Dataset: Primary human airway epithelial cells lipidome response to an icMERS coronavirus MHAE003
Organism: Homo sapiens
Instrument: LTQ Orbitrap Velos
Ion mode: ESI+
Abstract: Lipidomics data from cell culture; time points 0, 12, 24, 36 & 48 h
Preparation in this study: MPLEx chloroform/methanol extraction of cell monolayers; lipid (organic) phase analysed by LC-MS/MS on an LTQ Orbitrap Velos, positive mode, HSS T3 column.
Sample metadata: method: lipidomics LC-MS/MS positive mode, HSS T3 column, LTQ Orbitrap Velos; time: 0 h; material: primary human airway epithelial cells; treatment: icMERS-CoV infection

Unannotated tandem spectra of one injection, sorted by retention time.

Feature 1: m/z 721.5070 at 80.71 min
703.8500; 100.00
184.1346; 77.76
703.0554; 77.21
661.6604; 71.45
704.5555; 66.24
595.4575; 63.85
663.8066; 43.41
662.9933; 28.84
580.5884; 28.26
597.6766; 27.93
679.6479; 27.22
705.1597; 26.41
677.6859; 24.00
636.3856; 23.76
708.4092; 22.43
686.7052; 18.47
685.7272; 18.15
675.8958; 15.99
606.6324; 14.84
547.4833; 13.99
534.5724; 12.91
185.0620; 12.89
676.7410; 11.73
437.2938; 11.56
533.6807; 11.37
539.4683; 11.01
649.7227; 10.81
463.4770; 10.32
575.6995; 10.13
465.4562; 9.48
605.2511; 9.32
633.9865; 8.96
553.3929; 8.83
578.7259; 8.82
381.4596; 8.75
479.5415; 8.63

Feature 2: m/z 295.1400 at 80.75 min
238.2767; 100.00
277.3032; 67.68
196.1982; 27.76
235.2735; 17.16
182.2143; 14.89
183.2243; 5.88
259.3116; 4.91
179.2079; 4.81
253.3016; 3.68
207.2451; 3.54
100.1313; 3.37
239.3039; 3.32
197.0889; 2.34
193.1342; 2.04
249.1355; 1.99
109.1306; 1.91
223.2367; 1.90
267.3360; 1.70
125.1173; 1.59
210.2205; 1.40
127.0880; 1.26
111.1449; 1.22
234.2827; 1.13
159.1451; 1.11

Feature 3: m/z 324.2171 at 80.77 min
306.3289; 100.00
264.2198; 97.02
279.2281; 41.72
307.2165; 33.06
266.3214; 25.88
296.3201; 17.93
305.3114; 17.44
282.3077; 13.32
224.2563; 9.46
237.9286; 8.69
225.2265; 7.54
250.2596; 7.48
207.2355; 7.24
292.2931; 7.12
239.1892; 6.78
217.1558; 6.59
288.3105; 6.59
209.1611; 6.24
252.1359; 6.14
307.9873; 5.96
236.2335; 5.42
169.1025; 5.13
262.2784; 5.11
265.3158; 5.11
179.2174; 4.68
253.2494; 4.34
212.2646; 4.24
291.1631; 4.15
278.1241; 4.12
201.1421; 3.93
270.2628; 3.83
184.2202; 3.74
290.3509; 3.74
226.2453; 3.37
191.9587; 2.92
168.1669; 2.86

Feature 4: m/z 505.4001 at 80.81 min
487.4450; 100.00
447.3827; 33.50
445.2424; 27.25
488.4423; 22.11
497.0180; 11.38
469.4382; 10.84
421.0762; 8.82
463.4472; 8.67
417.1773; 8.36
406.3017; 7.24
470.2970; 7.10
446.2295; 6.76
460.8186; 6.61
489.1597; 5.80
179.0630; 5.75
343.2654; 5.65
283.1253; 5.29
419.9847; 5.06
281.2599; 4.73
416.1522; 4.53
393.4560; 4.45
379.4093; 4.40
361.1425; 4.25
289.2138; 4.03
443.4907; 3.88
307.3542; 3.80
311.1682; 3.75
375.3844; 3.70
429.4622; 3.67
299.3467; 3.62
428.3935; 3.47
351.2324; 3.41
374.2736; 3.32
473.4229; 3.09
305.2671; 3.08
359.2603; 3.02

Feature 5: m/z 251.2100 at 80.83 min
154.0949; 100.00
233.1489; 33.67
194.1649; 24.49
234.1662; 16.44
179.1554; 14.49
191.2231; 14.22
124.0553; 13.33
139.0647; 11.76
193.1116; 7.81
153.1406; 7.56
180.1255; 6.75
215.1400; 4.92
209.1141; 4.84
195.2328; 4.09
138.1841; 4.02
205.0125; 3.81
152.1300; 3.25
192.2212; 3.02
175.1592; 2.94
117.1535; 2.89
132.1436; 2.87
169.1990; 2.74
223.2618; 2.69
134.1490; 2.47
154.8770; 2.38
135.1657; 1.82
209.9984; 1.71
151.1366; 1.53
168.1593; 1.49
141.1500; 1.31
109.1369; 1.28
137.0960; 1.11

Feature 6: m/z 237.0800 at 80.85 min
195.0361; 100.00
116.9680; 37.18
237.0831; 11.91
134.9785; 3.92
152.9891; 1.31

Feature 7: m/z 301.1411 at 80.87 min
283.2415; 100.00
240.1611; 48.64
284.1636; 35.45
241.2756; 28.57
244.1756; 25.74
243.2298; 25.57
259.2377; 23.12
257.2317; 20.41
151.0872; 14.63
258.2407; 14.04
255.2308; 13.54
201.0635; 11.99
179.0992; 10.74
245.2093; 10.41
198.2299; 9.05
264.2481; 9.03
199.1632; 8.99
188.2304; 7.61
224.2444; 7.36
128.1546; 7.33
204.2293; 7.14
273.3333; 6.49
155.8329; 6.37
164.1841; 5.66
266.1198; 5.56
124.0971; 5.52
175.0724; 5.44
205.2588; 5.37
157.1088; 5.19
227.1457; 5.01
218.1635; 4.77
171.2137; 4.43
219.1202; 4.11
155.1708; 3.83
134.8462; 3.74
180.9505; 3.56

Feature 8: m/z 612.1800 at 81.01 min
357.0673; 100.00
355.0698; 64.19
285.0095; 52.55
287.0066; 48.51
221.0842; 40.66
149.0448; 40.31
356.0705; 33.57
299.0618; 27.90
239.0951; 23.33
286.0103; 21.61
301.0591; 21.20
420.9928; 18.00
281.0511; 16.27
223.0810; 16.05
402.9813; 14.71
283.0491; 12.07
167.0556; 11.73
222.0852; 11.25
241.0929; 10.70
593.6713; 10.62
417.0348; 9.78
300.0629; 9.75
346.9761; 8.27
354.4024; 8.11
284.2670; 7.55
297.3355; 7.38
151.0414; 6.52
353.3972; 6.44
283.2634; 6.24
344.9760; 6.06
400.9822; 5.94
357.1458; 5.46
282.0542; 5.13
418.9957; 4.98
416.0415; 4.83
419.9997; 4.82

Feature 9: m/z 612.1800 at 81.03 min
357.0778; 100.00
355.0620; 52.54
356.1016; 48.75
594.5981; 16.33
595.5063; 13.64
579.2407; 13.50
593.7187; 13.12
283.0898; 8.46
373.2180; 7.66
527.3328; 5.53
281.1089; 5.19
371.0840; 3.95
221.1157; 3.80
552.4006; 3.54
554.4660; 3.25
282.0339; 3.14
491.2404; 2.79
576.4645; 2.70
285.1652; 2.54
284.1208; 2.52
551.6282; 2.51
269.0840; 2.08
327.2178; 2.01
357.9341; 2.00
372.2484; 1.98
553.5096; 1.79
297.3218; 1.77
555.3474; 1.67
417.0876; 1.62
267.0965; 1.60
414.5068; 1.51
591.6159; 1.50
538.5035; 1.39
537.5839; 1.33
223.2503; 1.30
568.3041; 1.25

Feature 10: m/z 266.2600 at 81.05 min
180.2248; 100.00
194.2359; 57.37
167.1586; 57.08
166.1645; 57.03
248.2870; 19.01
140.1803; 14.94
249.2109; 11.73
167.8741; 8.56
181.0922; 7.28
207.2029; 5.76
206.2151; 5.72
195.1123; 5.53
224.2143; 5.46
141.1292; 3.63
230.2456; 3.08
223.2444; 2.85
112.1532; 2.46
183.0383; 2.33
182.0227; 1.93
170.0461; 1.52
220.1220; 1.06
124.0850; 1.00

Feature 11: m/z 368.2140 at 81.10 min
132.1358; 100.00
350.3217; 11.08
351.3713; 7.73
308.1811; 4.93
309.2761; 2.60
310.1698; 2.53
282.8438; 1.62
305.2043; 1.33
269.2454; 1.31
326.3308; 1.28
296.2759; 1.26
199.7879; 1.21
332.2260; 1.20
280.2710; 1.04

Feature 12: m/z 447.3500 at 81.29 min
149.0230; 100.00
361.0250; 15.00
235.1418; 9.55
109.1024; 5.80
288.1626; 5.51
433.8882; 5.30
134.9328; 5.11
325.1475; 5.08
303.8981; 4.52

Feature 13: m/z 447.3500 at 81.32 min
289.1145; 100.00
141.1215; 59.38
431.1899; 32.08
307.2735; 28.64
429.4619; 23.28
99.1290; 17.35
389.1456; 9.74
149.0465; 8.89
235.1941; 5.82
387.1824; 5.21
362.2505; 3.80
411.4882; 3.67
343.3096; 2.39
390.1093; 2.15
405.2949; 1.79
290.0652; 1.75
331.1765; 1.68
385.3434; 1.68
412.2870; 1.68
363.1119; 1.57
359.0858; 1.48
335.1423; 1.32
308.1754; 1.27
293.2468; 1.26
375.2744; 1.25
396.0774; 1.24
195.1505; 1.22
261.2917; 1.14
169.2039; 1.07
155.1586; 1.02
247.2635; 1.01

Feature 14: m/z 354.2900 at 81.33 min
103.0854; 100.00
175.1118; 59.81
118.0850; 33.50
337.2829; 32.69
336.3714; 10.98
294.2731; 2.61
312.2320; 1.12
266.9570; 1.01

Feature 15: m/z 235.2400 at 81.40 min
118.1270; 100.00
138.1344; 13.49
193.0692; 8.38
132.1478; 7.54
217.1646; 7.32
218.2007; 3.51
153.1263; 3.45
175.1531; 3.14
179.1693; 1.29
138.9396; 1.01

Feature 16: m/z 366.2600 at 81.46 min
348.2131; 100.00
349.3635; 61.13
308.2584; 39.84
306.2589; 20.29
309.2056; 18.16
324.3557; 17.69
307.3708; 15.81
331.2992; 10.76
287.2958; 10.52
282.3221; 9.98
321.3670; 9.30
261.2761; 8.69
253.3112; 7.15
296.2888; 6.93
281.2578; 6.67
280.2800; 6.10
304.0544; 5.91
180.2163; 5.74
212.2241; 5.69
266.2303; 5.38
254.1925; 5.09
234.9452; 5.08
240.2790; 5.02
323.3752; 4.79
207.2340; 4.78
142.1181; 4.75
181.0482; 4.61
194.1575; 4.51
328.0866; 4.15
164.2010; 4.13
350.0944; 4.06
320.3726; 4.04
276.3315; 4.03
221.1807; 3.80
351.1306; 3.72
193.2185; 3.65

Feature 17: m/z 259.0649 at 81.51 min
162.0911; 100.00
185.1600; 96.63
241.1985; 73.73
202.2125; 42.80
242.2079; 39.16
240.2846; 37.23
217.2361; 37.06
229.2144; 32.03
231.1818; 15.88
200.1826; 15.38
175.2169; 13.92
203.2243; 12.79
216.0511; 12.31
156.1642; 11.03
129.1015; 8.92
122.1001; 7.29
215.1816; 6.95
223.1818; 6.16
186.0450; 5.93
147.0845; 5.80
162.8959; 5.67
135.1399; 5.20
167.1848; 4.92
144.1366; 4.76
177.0977; 4.66
201.1404; 4.56
174.0669; 4.53
116.9942; 4.49
157.1184; 4.39
218.1475; 3.89
225.1785; 3.81
90.1202; 3.45
178.2085; 3.31
226.2192; 3.26
227.1652; 3.21
187.0859; 3.15

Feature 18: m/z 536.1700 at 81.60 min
299.0618; 100.00
476.8704; 56.88
415.0365; 51.22
281.0512; 47.80
149.0449; 37.52
417.8570; 24.30
359.0284; 15.11
167.0555; 14.05
344.9762; 12.90
503.1071; 10.32
221.0843; 9.16
320.9192; 8.25
451.8618; 7.49
223.0633; 7.45
341.0177; 6.49
239.0948; 6.48
434.8606; 4.86
322.9148; 4.58
302.9088; 4.39
358.8443; 4.10
433.8507; 3.92
297.0834; 2.90
392.8518; 2.28
225.0428; 2.23
304.9045; 2.08
476.7617; 1.94
494.8809; 1.66
326.9656; 1.51
355.0710; 1.40
283.0308; 1.24
419.8542; 1.21

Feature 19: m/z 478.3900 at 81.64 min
419.8521; 100.00
322.9145; 35.69
360.8384; 28.98
304.9037; 15.45
418.8566; 9.05
167.9935; 6.54
263.9015; 4.50
478.3950; 4.04
102.1276; 3.60
95.0856; 3.33
109.1009; 3.15
107.9661; 3.09
437.8658; 2.90
461.4256; 2.46
156.9332; 2.40
162.0898; 2.24
162.8629; 2.20
337.2755; 2.18
370.1641; 2.12
309.2455; 2.06
295.1234; 1.80
99.0591; 1.72

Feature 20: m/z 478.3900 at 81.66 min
461.3976; 100.00
460.4498; 88.77
459.7519; 61.41
433.4663; 58.44
420.2100; 54.28
393.0424; 43.32
419.3988; 33.23
394.0860; 20.19
421.3828; 19.26
462.4913; 15.99
417.7292; 15.81
443.4306; 14.31
361.1249; 13.69
415.1382; 13.46
359.8596; 13.35
442.5133; 12.90
436.3473; 12.53
434.3962; 12.26
435.4650; 11.70
380.4342; 11.55
405.3616; 11.47
375.2930; 11.20
338.3777; 10.61
337.2276; 8.80
263.2068; 8.36
450.5123; 8.16
404.1958; 7.96
239.2337; 7.95
400.0924; 7.62
363.2444; 7.58
469.5096; 6.88
432.4922; 6.83
379.3903; 6.66
304.2205; 6.62
403.2697; 6.53
367.3053; 6.17

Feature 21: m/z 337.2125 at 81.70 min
319.2709; 100.00
277.2119; 29.86
320.2962; 21.41
279.2447; 18.23
179.1288; 15.14
295.1911; 10.75
265.7183; 9.94
291.2840; 9.53
278.2372; 8.73
199.2406; 8.33
238.2984; 8.12
263.1858; 7.01
253.0254; 6.48
259.2834; 5.93
220.2044; 5.76
264.2390; 4.87
239.3011; 4.71
293.3036; 4.68
249.1324; 4.08
309.3270; 4.02
227.2893; 3.98
281.2548; 3.73
245.2560; 3.23
131.1640; 3.03
206.2575; 2.89
155.1927; 2.74
128.1237; 2.61
305.2199; 2.57
137.1250; 2.30
302.3459; 2.16
322.3156; 1.74
161.2025; 1.69
105.0894; 1.64
122.9971; 1.59

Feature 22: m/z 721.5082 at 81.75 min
703.7738; 100.00
703.0087; 94.92
704.7108; 64.54
184.1511; 57.81
597.6854; 46.72
595.5397; 36.34
661.5804; 36.20
663.8109; 27.27
637.3017; 26.26
685.6466; 19.08
658.7422; 18.61
678.6235; 17.20
606.6206; 17.06
623.6040; 16.87
679.6678; 15.94
577.5096; 15.86
465.3049; 15.16
686.7111; 13.24
578.4348; 12.10
636.2582; 11.69
676.1042; 11.58
660.0328; 11.36
580.7535; 11.30
663.2107; 11.29
603.8004; 11.05
662.5292; 10.80
675.2522; 10.53
684.4921; 10.06
664.7063; 10.05
464.4269; 9.56
491.4655; 9.22
483.5698; 8.93
594.5323; 8.88
552.0922; 8.82
634.9963; 8.57
533.6017; 8.55

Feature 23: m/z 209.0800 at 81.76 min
191.0979; 100.00
149.0208; 74.76
167.0705; 42.87
152.0738; 19.26
192.2190; 6.87
150.9846; 6.57
168.1136; 3.83
111.1454; 3.73
163.1524; 3.53
166.1930; 3.20
123.1565; 2.28
153.1807; 2.18
173.1621; 1.65
139.9370; 1.40
180.1692; 1.26

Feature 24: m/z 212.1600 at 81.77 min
154.1973; 100.00
140.1663; 63.23
153.1842; 56.10
155.1394; 54.88
194.2034; 41.67
113.1223; 24.90
114.0993; 22.22
126.1646; 21.18
195.2129; 21.04
170.2225; 13.29
112.0923; 7.04
177.2100; 5.82
137.1694; 4.56
142.1639; 3.90
127.0001; 3.73
155.8345; 3.40
168.2177; 3.30
122.9720; 3.21
130.1586; 1.94
96.1175; 1.39
170.9633; 1.24
88.0338; 1.18
157.1987; 1.15
82.0817; 1.06

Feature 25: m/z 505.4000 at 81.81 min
487.4972; 100.00
488.4003; 25.85
420.1989; 17.27
447.4184; 16.86
446.5027; 14.28
420.9169; 11.29
417.3150; 9.70
461.5111; 8.82
497.0887; 8.78
469.8013; 8.45
343.2304; 7.24
496.3689; 7.04
364.3364; 6.63
282.2760; 6.36
443.4741; 6.20
387.4042; 5.97
402.0760; 5.95
393.3818; 5.22
283.1267; 5.21
285.2500; 4.64
227.0261; 4.17
281.1865; 4.16
235.2605; 3.69
179.1479; 3.56
463.4518; 3.55
108.0972; 3.55
459.4647; 3.45
379.3200; 3.05
462.4380; 2.88
291.2637; 2.67
408.6957; 2.62
207.2000; 2.62
265.2779; 2.57
303.3239; 2.57
464.3129; 2.57
388.4601; 2.49

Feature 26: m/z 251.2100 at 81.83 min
154.1141; 100.00
233.1902; 27.47
179.1643; 23.33
194.1310; 21.95
234.2170; 17.68
191.2070; 14.31
124.1015; 12.10
139.0960; 10.29
180.1628; 8.62
153.1351; 7.67
193.2474; 7.44
209.1806; 6.26
138.1086; 4.54
152.1849; 4.30
215.2124; 4.05
134.0972; 3.88
175.1340; 3.52
117.1336; 3.42
168.1845; 2.94
163.1857; 2.53
169.1340; 2.41
140.1025; 2.32
195.1441; 2.24
205.1760; 2.02
223.2045; 1.96
133.0714; 1.89
208.2060; 1.80
112.1166; 1.73
126.1298; 1.69
177.2177; 1.67
181.1415; 1.51
114.0116; 1.49
136.1028; 1.31
165.0036; 1.15
150.1425; 1.11
108.0242; 1.10

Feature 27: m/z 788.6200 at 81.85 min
183.9955; 100.00
603.6241; 59.73
552.6944; 34.62
771.0664; 16.45
771.7761; 13.19
728.8661; 8.14
730.7460; 7.43
185.0599; 7.30
770.1483; 6.95
506.3596; 5.98
753.0616; 5.66
703.6121; 3.38
545.5596; 3.31

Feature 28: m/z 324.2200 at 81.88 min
306.3404; 100.00
279.2712; 79.59
307.2591; 61.96
253.2633; 25.95
266.2141; 25.15
265.1972; 24.39
305.3816; 23.85
282.2974; 20.83
267.3098; 20.21
239.1355; 17.50
118.1354; 15.58
195.1382; 13.84
227.2351; 10.31
225.2016; 9.86
226.2128; 8.94
138.1628; 8.50
235.2731; 7.79
289.3582; 7.60
288.2954; 6.87
252.1459; 5.54
169.2002; 5.45
292.3519; 5.43
281.2991; 5.41
280.3291; 5.33
193.1350; 4.92
263.3031; 4.86
128.0540; 3.83
271.3086; 3.79
180.1667; 3.71
182.0806; 3.71
223.1108; 3.14
166.2070; 3.10
214.2437; 2.91
255.2533; 2.78
221.0895; 2.57
151.8862; 2.46

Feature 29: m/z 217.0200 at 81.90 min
157.1853; 100.00
158.1619; 38.65
198.1911; 32.59
176.0433; 26.17
200.2301; 23.35
175.1173; 18.49
115.0874; 12.87
143.0988; 12.68
97.1116; 9.34
181.1460; 8.65
140.0838; 8.23
133.1528; 7.93
172.1962; 6.65
147.0237; 6.53
183.2303; 6.36
185.0908; 6.05
112.9228; 5.59
148.1840; 3.59
160.1199; 2.84
129.8358; 2.50
122.0042; 2.19
144.1439; 1.36

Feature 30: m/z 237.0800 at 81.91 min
195.0360; 100.00
116.9680; 35.62
237.0829; 12.08
134.9785; 3.98
152.9892; 1.29

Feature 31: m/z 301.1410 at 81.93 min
283.1225; 100.00
241.1962; 57.99
244.2842; 50.72
245.1385; 42.77
284.0920; 41.69
259.0842; 39.07
240.2433; 34.23
215.1996; 28.14
282.3346; 24.66
255.3013; 23.66
202.1898; 18.77
213.2661; 13.52
199.2006; 12.24
258.0976; 11.32
272.3087; 10.02
223.1887; 10.01
149.1160; 8.55
187.1000; 8.52
230.2519; 8.13
123.1283; 7.63
201.2551; 7.39
171.0628; 6.63
140.1586; 6.26
173.1806; 6.13
243.2578; 6.05
265.1692; 5.87
227.1086; 5.70
181.1093; 5.54
233.2240; 5.53
161.1331; 5.08
271.1321; 4.98
208.1696; 4.81
163.0917; 4.48
203.0803; 4.47
218.2505; 4.20
141.1139; 4.19

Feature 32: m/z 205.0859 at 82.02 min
148.9778; 100.00
163.2043; 67.09
164.1015; 24.18
188.2268; 19.19
146.8555; 16.39
187.1680; 16.35
121.1625; 11.54
99.0510; 7.10
104.1345; 5.76
145.1325; 5.68
159.1612; 5.43
134.8734; 4.21
102.1237; 4.01
171.1734; 3.43
113.1517; 3.36
118.1532; 2.40
123.1344; 1.99

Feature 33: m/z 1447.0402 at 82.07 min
873.6969; 100.00
1429.4318; 99.34
854.6191; 66.22
1405.5542; 62.58
575.4974; 48.73
847.5280; 44.83
871.6414; 41.98
872.7727; 41.40
1388.6460; 41.07
1430.6687; 39.80
826.5480; 38.78
881.6659; 36.65
853.5070; 36.46
860.9546; 31.59
861.8994; 29.60
855.7494; 28.63
1054.2388; 28.39
774.6472; 27.61
1389.5975; 27.35
1361.9282; 25.87
1420.7664; 25.40
1112.8284; 24.23
1194.0802; 24.18
874.7812; 24.14
706.7352; 22.93
1385.6760; 22.69
900.0872; 22.42
844.4989; 22.28
1387.5482; 21.06
901.6772; 20.01
1302.4098; 19.73
845.5593; 19.04
601.6888; 18.79
1375.6837; 18.57
659.2988; 18.05
1191.7013; 17.88

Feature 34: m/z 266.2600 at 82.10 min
180.2073; 100.00
209.2193; 79.69
167.1642; 73.78
194.2432; 65.23
166.1897; 59.28
248.2310; 22.31
152.1179; 20.89
140.1379; 17.11
169.2168; 12.34
249.2279; 11.12
208.2165; 9.62
181.2003; 9.03
151.1918; 8.29
127.1493; 7.32
113.1323; 5.95
153.0914; 5.64
206.1857; 5.27
224.1787; 4.50
126.1378; 3.83
168.1322; 3.81
195.1870; 2.94
170.1142; 2.42
191.1561; 2.25
112.1539; 1.59
108.1432; 1.53
183.2235; 1.49
238.2598; 1.36
135.9873; 1.36
225.1260; 1.32

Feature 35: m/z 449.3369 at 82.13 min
109.1011; 100.00
179.0269; 93.15
123.1165; 79.21
424.9557; 79.14
421.1275; 73.25
97.1019; 69.75
218.8327; 69.55
289.9677; 66.01
151.0905; 64.97
111.8650; 63.86
385.7684; 63.51
153.1917; 62.55
389.2240; 60.05
201.9958; 57.70
346.9617; 54.93
438.0521; 53.70

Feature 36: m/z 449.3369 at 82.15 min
431.3857; 100.00
432.3855; 37.52
389.3675; 30.18
391.2979; 27.83
433.1719; 23.52
413.4012; 13.33
291.2745; 11.90
364.2191; 9.78
406.4250; 8.70
290.2041; 7.48
405.3042; 7.44
309.3847; 6.55
179.1638; 6.49
386.6513; 5.94
333.2188; 5.75
407.3350; 5.73
347.3172; 5.18
365.0562; 4.99
151.1674; 4.80
375.3730; 4.79
133.0034; 4.11
404.4305; 4.08
374.4288; 4.05
289.0529; 4.00
377.3288; 3.96
346.2246; 3.77
392.2913; 3.67
390.2758; 3.63
239.2207; 3.12
99.1121; 2.97
349.1915; 2.80
260.1257; 2.76
308.3625; 2.71
232.8839; 2.63
366.4252; 2.58
337.3809; 2.53

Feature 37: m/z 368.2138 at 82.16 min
132.0927; 100.00
350.3314; 15.65
351.3040; 7.51
308.3639; 4.86
326.2380; 2.66
310.2528; 2.19
294.2469; 1.81
322.3948; 1.72
324.3529; 1.61
283.0930; 1.37
323.3741; 1.31
240.2399; 1.16
265.2357; 1.01

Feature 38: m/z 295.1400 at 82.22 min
238.2932; 100.00
277.2997; 56.20
278.2672; 49.85
196.2375; 30.62
140.1869; 19.13
195.2115; 13.23
237.2695; 9.87
179.1551; 4.03
207.2421; 4.01
156.1310; 3.75
100.1117; 3.50
154.1699; 3.24
211.2302; 3.23
239.1835; 2.92
249.2228; 2.91
259.2660; 2.90
236.2923; 2.89
169.1569; 2.49
155.1695; 2.48
234.2805; 2.03
219.2421; 1.99
127.1398; 1.86
151.1319; 1.83
165.1529; 1.69
251.3157; 1.68
95.0869; 1.61
279.0342; 1.47
114.1353; 1.41
149.1923; 1.39
267.2856; 1.33
188.1454; 1.32
216.2314; 1.22
124.0342; 1.04

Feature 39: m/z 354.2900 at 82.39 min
103.0765; 100.00
175.0831; 62.35
118.0944; 38.79
337.2791; 36.43
336.4058; 9.75
294.2671; 1.82
192.1393; 1.46
312.2356; 1.34
163.1245; 1.24
318.2061; 1.12

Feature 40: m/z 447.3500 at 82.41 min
289.1077; 100.00
141.0691; 66.21
431.1693; 31.40
307.2189; 30.54
429.3907; 20.63
99.1013; 16.60
430.4554; 13.09
389.3214; 10.27
235.1049; 8.17
387.2006; 7.60
149.0903; 7.05
362.1031; 4.34
388.1669; 2.72
268.2277; 2.01
343.0820; 1.97
316.3197; 1.96
405.3109; 1.87
345.2725; 1.80
390.2306; 1.75
289.9243; 1.52
224.0840; 1.38
406.3633; 1.37
368.8508; 1.36
331.2314; 1.35
335.2970; 1.32
361.2379; 1.29
360.1092; 1.24
439.0210; 1.18
363.1245; 1.16
308.3537; 1.16
123.0501; 1.14
330.1398; 1.06
373.3533; 1.01
